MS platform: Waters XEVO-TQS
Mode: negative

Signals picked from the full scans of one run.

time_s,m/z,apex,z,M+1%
460,148.780,1.5e6,-,-
460,118.561,1.5e6,-,-
460,143.978,1.4e6,-,-
460,146.219,1.4e6,-,-
460,197.949,1.3e6,-,-
460,178.038,1.2e6,-,-
462,106.141,2.1e6,-,-
462,106.205,1.9e6,-,-
462,214.978,1.7e6,-,-
462,178.998,1.5e6,-,-
462,156.079,1.3e6,-,-
465,161.969,3.3e6,-,-
465,175.157,2.8e6,-,-
465,121.954,2.5e6,-,-
465,187.961,2.4e6,-,-
465,173.685,2.3e6,-,-
465,89.686,2.3e6,-,-
465,187.833,2.3e6,-,-
465,282.966,1.9e6,-,-
465,188.217,1.7e6,-,-
465,174.517,1.6e6,-,-
465,178.870,1.4e6,-,-
465,173.877,1.3e6,-,-
465,176.117,1.3e6,-,-
465,135.783,1.3e6,-,-
465,134.951,1.2e6,-,-
465,199.869,8.8e5,-,-
467,118.945,2.4e6,-,-
467,164.850,2.2e6,-,-
467,216.771,2.0e6,-,-
467,191.034,1.9e6,-,-
467,133.991,1.8e6,-,-
467,191.162,1.8e6,-,-
467,177.974,1.6e6,-,-
467,187.193,1.6e6,-,-
467,173.813,1.5e6,-,-
467,119.842,1.5e6,-,-
467,188.089,1.4e6,-,-
467,272.467,1.3e6,-,-
467,179.126,1.3e6,-,-
467,123.107,1.2e6,-,-
467,184.760,1.1e6,-,-
470,121.826,2.7e6,-,-
470,170.932,2.3e6,-,-
470,257.167,1.9e6,-,-
470,179.062,1.8e6,-,-
470,189.178,1.8e6,-,-
470,131.878,1.6e6,-,-
470,185.144,1.4e6,-,-
470,166.130,1.4e6,-,-
470,160.176,1.3e6,-,-
470,133.735,1.2e6,-,-
470,234.760,1.1e6,-,-
470,272.723,1.1e6,-,-
473,131.046,3.5e6,-,-
473,121.890,2.7e6,-,-
473,130.982,2.6e6,-,-
473,133.863,2.5e6,-,-
473,162.993,2.2e6,-,-
473,131.174,2.0e6,-,-
473,218.243,1.9e6,-,-
473,137.192,1.8e6,-,-
473,134.119,1.7e6,-,-
473,134.055,1.7e6,-,-
473,82.644,1.6e6,-,-
473,282.902,1.6e6,-,-
473,189.882,1.5e6,-,-
473,193.083,1.5e6,-,-
473,96.985,1.3e6,-,-
475,155.054,4.4e6,-,-
475,122.018,3.6e6,-,-
475,122.082,3.4e6,-,-
475,216.899,2.8e6,-,-
475,121.698,2.7e6,-,-
475,163.889,2.4e6,-,-
475,164.081,2.4e6,-,-
475,159.152,2.4e6,-,-
475,121.762,2.3e6,-,-
475,119.329,2.3e6,-,-
475,203.198,2.2e6,-,-
475,189.114,2.0e6,-,-
475,165.042,1.9e6,-,-
475,78.930,1.8e6,-,-
475,214.722,1.8e6,-,-
475,164.209,1.7e6,-,-
475,217.923,1.7e6,-,-
475,173.941,1.7e6,-,-
475,283.030,1.4e6,-,-
475,185.016,1.4e6,-,-
475,159.280,1.1e6,-,-
475,106.973,1.1e6,-,-
478,65.997,3.2e6,-,-
478,105.692,3.0e6,-,-
478,105.820,2.8e6,-,-
478,186.937,2.4e6,-,-
478,217.219,2.4e6,-,-
478,175.925,2.2e6,-,-
478,188.858,2.1e6,-,-
478,189.946,2.0e6,-,-
478,185.080,2.0e6,-,-
478,166.706,1.7e6,-,-
478,170.035,1.5e6,-,-
478,162.737,1.5e6,-,-
478,192.827,1.4e6,-,-
478,149.228,1.0e6,-,-
481,161.905,2.6e6,-,-
481,82.836,2.6e6,-,-
481,165.234,2.2e6,-,-
481,82.964,1.9e6,-,-
481,164.273,1.8e6,-,-
481,164.722,1.8e6,-,-
481,157.231,1.4e6,-,-
481,162.033,1.3e6,-,-
483,160.944,1.9e6,-,-
483,108.894,1.8e6,-,-
483,216.578,1.6e6,-,-
483,177.078,1.4e6,-,-
483,224.709,1.2e6,-,-
483,148.716,1.2e6,-,-
486,118.689,2.6e6,-,-
486,282.838,2.2e6,-,-
486,216.835,2.2e6,-,-
486,121.186,2.0e6,-,-
486,166.962,1.8e6,-,-
486,150.253,1.4e6,-,-
486,213.954,1.4e6,-,-
486,220.932,1.4e6,-,-
486,168.883,1.3e6,-,-
486,220.996,1.2e6,-,-
489,66.189,2.7e6,-,-
489,149.804,2.4e6,-,-
489,217.027,2.3e6,-,-
489,217.283,2.3e6,-,-
489,163.121,2.1e6,-,-
489,134.759,1.7e6,-,-
489,283.222,1.7e6,-,-
489,108.125,1.6e6,-,-
489,135.015,1.5e6,-,-
489,78.738,1.2e6,-,-
489,222.084,1.1e6,-,-
491,106.013,3.9e6,-,-
491,292.889,1.9e6,-,-
491,292.825,1.8e6,-,-
491,122.275,1.7e6,-,-
491,90.134,1.6e6,-,-
491,150.765,1.5e6,-,-
491,150.957,1.4e6,-,-
491,157.935,1.4e6,-,-
491,156.847,1.3e6,-,-
491,145.195,1.3e6,-,-
491,179.895,9.9e5,-,-
491,177.142,9.6e5,-,-
491,189.050,9.4e5,-,-
494,164.850,2.8e6,-,-
494,130.854,2.5e6,-,-
494,89.622,2.5e6,-,-
494,65.741,2.2e6,-,-
494,134.183,2.2e6,-,-
494,178.998,2.1e6,-,-
494,134.887,2.1e6,-,-
494,197.756,2.0e6,-,-
494,178.934,1.9e6,-,-
494,174.261,1.7e6,-,-
494,178.806,1.6e6,-,-
494,158.896,1.6e6,-,-
494,134.311,1.4e6,-,-
494,65.229,1.4e6,-,-
494,218.179,1.3e6,-,-
496,89.942,2.4e6,-,-
496,174.517,2.3e6,-,-
496,174.069,2.3e6,-,-
496,135.079,2.1e6,-,-
496,64.716,2.0e6,-,-
496,164.914,1.8e6,-,-
496,254.798,1.8e6,-,-
496,64.844,1.6e6,-,-
496,134.951,1.5e6,-,-
496,166.770,1.5e6,-,-
496,147.115,1.4e6,-,-
496,157.615,1.4e6,-,-
496,109.022,1.2e6,-,-
496,179.767,1.2e6,-,-
496,196.476,9.8e5,-,-
499,89.814,5.0e6,-,-
499,89.878,4.4e6,-,-
499,65.037,3.3e6,-,-
499,137.256,2.1e6,-,-
499,161.072,1.7e6,-,-
499,179.254,1.5e6,-,-
499,64.973,1.3e6,-,-
499,175.349,1.2e6,-,-
499,221.124,1.1e6,-,-
502,65.933,3.0e6,-,-
502,65.805,2.7e6,-,-
502,146.027,1.9e6,-,-
502,96.729,1.9e6,-,-
502,235.016,1.7e6,-,-
502,133.094,1.7e6,-,-
502,195.324,1.7e6,-,-
502,146.987,1.4e6,-,-
502,134.119,1.2e6,-,-
504,64.780,2.4e6,-,-
504,155.887,2.3e6,-,-
504,161.969,2.1e6,-,-
504,158.832,1.9e6,-,-
504,123.171,1.8e6,-,-
504,147.884,1.7e6,-,-
504,161.264,1.5e6,-,-
504,123.235,1.2e6,-,-
504,164.658,1.1e6,-,-
507,137.192,2.0e6,-,-
507,148.076,1.7e6,-,-
507,138.024,1.6e6,-,-
507,147.820,1.6e6,-,-
507,216.514,1.6e6,-,-
507,137.128,1.5e6,-,-
507,175.989,1.4e6,-,-
507,122.851,1.4e6,-,-
507,82.900,1.3e6,-,-
507,156.719,1.2e6,-,-
510,122.146,1.9e6,-,-
510,201.022,1.7e6,-,-
510,156.143,1.6e6,-,-
510,157.103,1.5e6,-,-
510,164.145,1.4e6,-,-
510,137.896,1.2e6,-,-
510,134.695,1.2e6,-,-
510,154.414,1.2e6,-,-
510,138.280,1.2e6,-,-
510,148.972,9.8e5,-,-
512,159.088,2.6e6,-,-
512,158.960,2.3e6,-,-
512,158.896,2.3e6,-,-
512,136.808,1.7e6,-,-
512,166.834,1.6e6,-,-
512,159.024,1.5e6,-,-
512,173.941,1.4e6,-,-
512,159.216,1.4e6,-,-
512,160.048,1.3e6,-,-
512,283.030,1.3e6,-,-
515,149.164,2.5e6,-,-
515,135.911,2.5e6,-,-
515,178.102,2.2e6,-,-
515,135.975,2.0e6,-,-
515,133.223,2.0e6,-,-
515,138.216,1.6e6,-,-
515,143.978,1.6e6,-,-
515,164.850,1.5e6,-,-
515,65.613,1.4e6,-,-
518,176.822,1.8e6,-,-
518,179.959,1.8e6,-,-
518,118.817,1.7e6,-,-
518,216.578,1.4e6,-,-
518,181.047,1.2e6,-,-
518,282.774,1.1e6,-,-
518,140.841,8.9e5,-,-
518,151.341,7.6e5,-,-
520,135.015,1.7e6,-,-
520,149.612,1.6e6,-,-
520,149.036,1.5e6,-,-
520,176.694,1.4e6,-,-
520,64.780,1.4e6,-,-
520,97.817,1.4e6,-,-
520,150.765,1.4e6,-,-
520,121.058,1.0e6,-,-
520,148.716,9.4e5,-,-
520,282.902,9.2e5,-,-
523,164.786,1.7e6,-,-
523,203.070,1.6e6,-,-
523,141.225,1.5e6,-,-
523,82.644,1.3e6,-,-
523,176.053,1.2e6,-,-
523,175.733,7.9e5,-,-
523,119.906,7.4e5,-,-
525,106.077,2.4e6,-,-
525,200.829,1.6e6,-,-
525,213.185,9.5e5,-,-
525,195.836,8.8e5,-,-
528,173.685,2.0e6,-,-
528,283.350,1.6e6,-,-
528,106.205,1.2e6,-,-
528,76.945,1.0e6,-,-
531,132.774,3.6e6,-,-
531,133.030,3.4e6,-,-
531,132.838,3.2e6,-,-
531,132.902,3.0e6,-,-
531,133.158,2.3e6,-,-
531,64.909,2.0e6,-,-
531,132.710,1.9e6,-,-
531,283.222,1.7e6,-,-
531,255.438,1.7e6,-,-
531,155.758,1.6e6,-,-
531,78.930,1.4e6,-,-
531,162.801,1.3e6,-,-
531,254.734,1.3e6,-,-
533,194.940,3.0e6,-,-
533,157.167,1.7e6,-,-
533,220.804,1.5e6,-,-
533,165.234,1.5e6,-,-
533,165.170,1.5e6,-,-
533,156.655,1.5e6,-,-
533,173.621,1.4e6,-,-
533,97.113,1.2e6,-,-
533,166.130,1.1e6,-,-
533,178.678,1.0e6,-,-
533,156.591,8.9e5,-,-
536,116.704,3.4e6,-,-
536,194.427,2.3e6,-,-
536,255.502,2.2e6,-,-
536,66.253,1.9e6,-,-
536,121.122,1.7e6,-,-
536,121.186,1.5e6,-,-
536,76.817,1.4e6,-,-
536,138.088,1.2e6,-,-
539,194.491,1.5e6,-,-
539,99.034,1.3e6,-,-
541,96.921,1.6e6,-,-
541,161.969,1.6e6,-,-
541,165.938,1.5e6,-,-
541,156.975,1.5e6,-,-
541,134.119,1.4e6,-,-
541,196.092,1.2e6,-,-
541,294.873,1.0e6,-,-
541,311.005,9.7e5,-,-
541,96.217,9.5e5,-,-
544,233.160,4.6e6,-,-
544,197.308,2.2e6,-,-
544,157.103,1.7e6,-,-
544,77.009,1.6e6,-,-
544,292.633,1.6e6,-,-
544,65.613,1.5e6,-,-
544,121.890,1.4e6,-,-
544,183.928,1.3e6,-,-
544,97.049,1.3e6,-,-
544,166.194,1.2e6,-,-
544,145.707,9.6e5,-,-
547,292.953,2.8e6,-,-
547,154.478,2.2e6,-,-
547,82.708,1.4e6,-,-
547,133.927,1.3e6,-,-
549,154.990,3.9e6,-,-
549,196.604,1.7e6,-,-
549,136.808,1.4e6,-,-
549,159.088,1.4e6,-,-
549,166.066,1.3e6,-,-
549,83.220,1.2e6,-,-
549,97.241,1.1e6,-,-
549,159.664,9.6e5,-,-
549,199.165,7.0e5,-,-
552,135.079,2.4e6,-,-
552,119.265,1.7e6,-,-
552,122.146,1.6e6,-,-
552,166.706,1.4e6,-,-
552,166.642,1.4e6,-,-
552,156.015,1.2e6,-,-
552,234.824,9.9e5,-,-
552,151.021,7.4e5,-,-
554,292.825,2.5e6,-,-
554,159.152,1.6e6,-,-
554,176.886,1.2e6,-,-
554,158.960,9.6e5,-,-
557,116.512,1.8e6,-,-
557,180.023,1.5e6,-,-
557,136.936,1.4e6,-,-
557,159.216,1.1e6,-,-
557,162.993,9.6e5,-,-
557,234.632,8.7e5,-,-
560,194.555,2.3e6,-,-
560,123.171,1.8e6,-,-
560,232.391,1.7e6,-,-
560,134.951,1.7e6,-,-
560,65.101,1.2e6,-,-
562,117.345,2.3e6,-,-
562,165.106,2.3e6,-,-
562,138.088,1.3e6,-,-
562,224.069,1.3e6,-,-
562,214.850,1.1e6,-,-
562,294.937,8.2e5,-,-
562,96.025,7.3e5,-,-
565,177.206,1.5e6,-,-
565,166.002,1.5e6,-,-
565,96.985,1.4e6,-,-
565,118.561,1.2e6,-,-
565,232.455,1.2e6,-,-
565,138.152,1.2e6,-,-
565,95.641,9.1e5,-,-
565,258.831,9.0e5,-,-
565,140.905,8.6e5,-,-
568,174.965,4.8e6,-,-
568,232.903,4.1e6,-,-
568,232.967,3.9e6,-,-
568,232.583,2.8e6,-,-
568,232.519,2.5e6,-,-
568,292.761,1.8e6,-,-
568,118.817,1.5e6,-,-
568,137.896,1.1e6,-,-
570,293.081,1.7e6,-,-
570,165.042,1.3e6,-,-
570,97.049,1.2e6,-,-
570,157.231,1.1e6,-,-
